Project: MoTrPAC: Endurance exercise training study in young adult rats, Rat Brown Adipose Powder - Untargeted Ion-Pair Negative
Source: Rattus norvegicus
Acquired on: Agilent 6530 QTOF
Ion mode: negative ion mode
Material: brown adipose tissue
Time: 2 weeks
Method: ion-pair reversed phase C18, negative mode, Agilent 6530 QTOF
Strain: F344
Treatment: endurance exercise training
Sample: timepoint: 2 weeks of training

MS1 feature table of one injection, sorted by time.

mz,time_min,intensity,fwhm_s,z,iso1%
1108.115,7.31,3.2e3,11,-,-
219.979,7.33,7.2e3,13,-,-
1105.103,7.33,2.8e3,8,-,-
1029.119,7.35,2.8e3,8,1,41
319.957,7.35,2.7e3,10,-,-
1127.088,7.35,2.5e3,7,1,51
222.953,7.35,2.4e3,9,-,-
421.971,7.36,7.4e3,9,-,-
385.040,7.36,5.0e3,8,-,-
429.008,7.36,4.4e3,7,-,-
383.984,7.36,3.8e3,10,-,-
582.075,7.36,2.8e3,7,-,-
426.029,7.38,9.7e3,8,1,25
344.027,7.38,7.8e3,9,-,-
420.018,7.38,6.6e3,8,-,-
667.078,7.38,5.4e3,5,1,26
301.981,7.38,3.9e3,11,-,-
480.034,7.38,3.7e3,7,-,-
237.951,7.38,3.5e3,12,-,-
441.997,7.38,3.1e3,8,-,-
382.010,7.38,2.7e3,5,-,-
437.983,7.38,2.4e3,10,-,-
746.086,7.38,2.4e3,5,-,-
276.942,7.40,6.0e3,14,-,-
502.016,7.40,5.0e3,8,1,26
508.030,7.40,4.2e3,8,-,-
380.003,7.40,2.7e3,8,-,-
176.989,7.41,4.9e3,9,-,-
282.959,7.41,4.5e3,11,-,-
334.979,7.41,3.6e3,14,-,-
364.961,7.41,3.4e3,8,-,-
438.990,7.41,3.4e3,11,-,-
173.014,7.41,3.2e3,30,-,-
518.953,7.41,2.7e3,10,-,-
400.980,7.43,5.1e3,13,-,-
587.003,7.43,4.7e3,9,-,-
556.971,7.43,3.5e3,11,-,-
328.059,7.43,3.3e3,14,-,-
343.970,7.43,2.9e3,11,-,-
116.973,7.43,2.6e3,8,-,-
432.982,7.43,2.4e3,11,-,-
340.997,7.45,1.3e4,13,-,-
505.001,7.45,1.2e4,12,1,19
480.986,7.45,8.3e3,10,1,27
358.949,7.45,5.7e3,13,-,-
119.948,7.45,4.7e3,14,-,-
516.957,7.45,4.7e3,14,-,-
522.968,7.45,4.2e3,14,-,-
598.958,7.45,3.6e3,12,-,-
425.974,7.45,3.4e3,11,-,-
356.994,7.45,3.1e3,13,-,-
540.972,7.45,3.0e3,12,-,-
622.975,7.45,2.9e3,26,-,-
545.013,7.45,2.8e3,8,-,-
346.057,7.45,2.6e3,34,-,-
538.994,7.45,2.4e3,9,-,-
316.980,7.46,8.4e3,33,1,13
580.987,7.46,4.4e3,11,-,-
347.014,7.46,4.2e3,10,-,-
171.987,7.46,4.2e3,13,-,-
327.001,7.46,3.9e3,11,-,-
476.962,7.46,3.0e3,7,-,-
215.922,7.46,2.7e3,11,-,-
562.984,7.46,2.5e3,19,-,-
450.994,7.46,2.5e3,7,-,-
302.130,7.46,2.5e3,8,-,-
464.013,7.46,2.4e3,5,-,-
169.012,7.48,3.8e3,12,-,-
548.992,7.50,3.7e3,8,-,-
507.000,7.50,3.0e3,6,-,-
343.032,7.50,2.6e3,8,-,-
542.975,7.50,2.5e3,11,-,-
187.982,7.51,1.1e4,6,-,-
342.996,7.51,6.9e3,8,-,-
425.001,7.51,6.0e3,8,-,-
474.969,7.51,4.7e3,30,-,-
466.985,7.51,4.1e3,14,-,-
271.012,7.51,3.7e3,6,-,-
468.984,7.51,3.7e3,4,-,-
370.986,7.51,2.7e3,6,-,-
103.004,7.53,1.3e4,6,-,-
113.023,7.53,9.9e3,7,-,-
480.997,7.53,9.7e3,5,-,-
189.009,7.53,9.0e3,7,-,-
85.028,7.53,5.9e3,4,-,-
185.007,7.53,4.9e3,7,-,-
115.997,7.53,4.8e3,7,-,-
157.012,7.53,4.6e3,5,-,-
465.000,7.53,4.3e3,7,-,-
103.041,7.53,4.1e3,19,-,-
1024.008,7.53,3.7e3,5,-,-
161.012,7.53,3.3e3,4,-,-
206.981,7.53,3.2e3,6,-,-
556.978,7.53,3.1e3,4,-,-
360.971,7.53,2.9e3,7,-,-
600.966,7.53,2.8e3,6,-,-
160.963,7.53,2.7e3,8,-,-
283.007,7.53,2.7e3,5,-,-
75.010,7.53,2.5e3,6,-,-
355.005,7.55,1.3e4,7,-,-
87.010,7.55,7.5e3,11,-,-
413.083,7.55,5.4e3,7,-,-
476.104,7.55,3.9e3,4,-,-
408.995,7.55,3.4e3,6,-,-
244.999,7.55,3.3e3,13,-,-
439.984,7.55,3.3e3,5,-,-
213.003,7.55,3.1e3,6,-,-
348.971,7.55,2.9e3,7,-,-
376.998,7.55,2.7e3,6,-,-
288.984,7.55,2.6e3,6,-,-
320.093,7.56,9.5e3,6,-,-
437.006,7.56,4.6e3,7,-,-
342.075,7.56,4.1e3,6,-,-
442.976,7.56,3.3e3,13,-,-
508.979,7.56,2.4e3,11,-,-
328.939,7.56,2.4e3,8,-,-
311.016,7.58,1.1e4,8,1,10
313.990,7.58,7.1e3,7,-,-
490.991,7.58,5.0e3,13,-,-
432.112,7.58,4.6e3,7,-,-
497.001,7.58,3.8e3,9,-,-
326.995,7.58,2.8e3,8,-,-
343.031,7.58,2.5e3,24,-,-
254.964,7.58,2.4e3,18,-,-
276.942,7.60,6.3e3,20,-,-
282.959,7.60,4.4e3,19,-,-
408.989,7.60,4.3e3,10,-,-
236.948,7.60,3.2e3,13,-,-
572.990,7.60,3.0e3,15,-,-
435.084,7.60,2.7e3,7,-,-
277.181,7.60,2.7e3,55,-,-
99.927,7.61,4.4e3,14,-,-
415.004,7.61,4.3e3,11,-,-
556.971,7.61,4.2e3,13,-,-
318.977,7.61,4.1e3,28,-,-
393.019,7.61,3.2e3,5,-,-
340.119,7.61,3.1e3,6,-,-
473.030,7.61,2.5e3,4,-,-
484.976,7.61,2.4e3,8,-,-
374.993,7.63,8.3e3,33,1,18
456.995,7.63,5.4e3,18,-,-
580.986,7.63,5.1e3,15,-,-
358.948,7.63,4.7e3,7,-,-
438.989,7.63,4.2e3,4,-,-
292.990,7.63,4.1e3,6,-,-
390.144,7.63,4.0e3,17,1,26
199.023,7.63,3.5e3,7,-,-
131.946,7.63,3.5e3,16,-,-
277.124,7.63,3.0e3,6,-,-
398.982,7.65,9.9e3,17,-,-
100.935,7.65,5.3e3,16,-,-
482.986,7.65,4.3e3,21,-,-
434.952,7.65,3.9e3,16,-,-
378.188,7.65,3.2e3,16,-,-
520.990,7.65,2.9e3,14,-,-
201.998,7.65,2.6e3,5,-,-
356.990,7.65,2.5e3,13,-,-
498.984,7.66,8.0e3,14,-,-
115.921,7.66,5.7e3,28,-,-
469.029,7.66,5.4e3,16,-,-
176.989,7.66,5.3e3,14,-,-
545.012,7.66,4.1e3,16,-,-
511.019,7.66,3.2e3,16,-,-
472.147,7.66,3.0e3,14,-,-
546.989,7.66,2.6e3,15,-,-
296.185,7.68,7.6e3,14,1,16
416.982,7.68,5.4e3,15,-,-
363.008,7.68,3.8e3,13,-,-
364.968,7.68,2.5e3,8,-,-
132.925,7.70,1.2e4,17,-,-
372.171,7.70,5.7e3,15,1,27
587.003,7.70,5.5e3,14,-,-
516.956,7.70,5.5e3,14,1,25
400.984,7.70,5.1e3,17,-,-
378.100,7.70,4.5e3,10,-,-
261.030,7.70,3.4e3,22,-,-
604.968,7.70,3.1e3,12,-,-
524.985,7.70,2.9e3,8,-,-
119.036,7.70,2.6e3,15,-,-
562.974,7.70,2.5e3,6,-,-
463.012,7.71,1.2e4,16,1,18
236.972,7.71,9.1e3,33,-,-
480.986,7.71,8.8e3,11,1,18
482.998,7.71,6.9e3,6,-,-
347.012,7.71,5.6e3,11,-,-
223.021,7.71,5.1e3,15,-,-
522.969,7.71,4.8e3,14,-,-
454.174,7.71,4.7e3,14,-,-
392.966,7.71,4.6e3,33,-,-
215.186,7.71,3.8e3,16,-,-
511.226,7.71,3.6e3,7,-,-
117.929,7.71,3.4e3,32,-,-
382.986,7.71,3.3e3,12,-,-
444.972,7.71,2.9e3,13,-,-
538.998,7.71,2.6e3,12,-,-
688.996,7.71,2.6e3,5,-,-
310.203,7.71,2.5e3,16,-,-
662.987,7.71,2.5e3,28,-,-
387.026,7.73,9.4e3,17,-,-
407.018,7.73,9.0e3,7,1,22
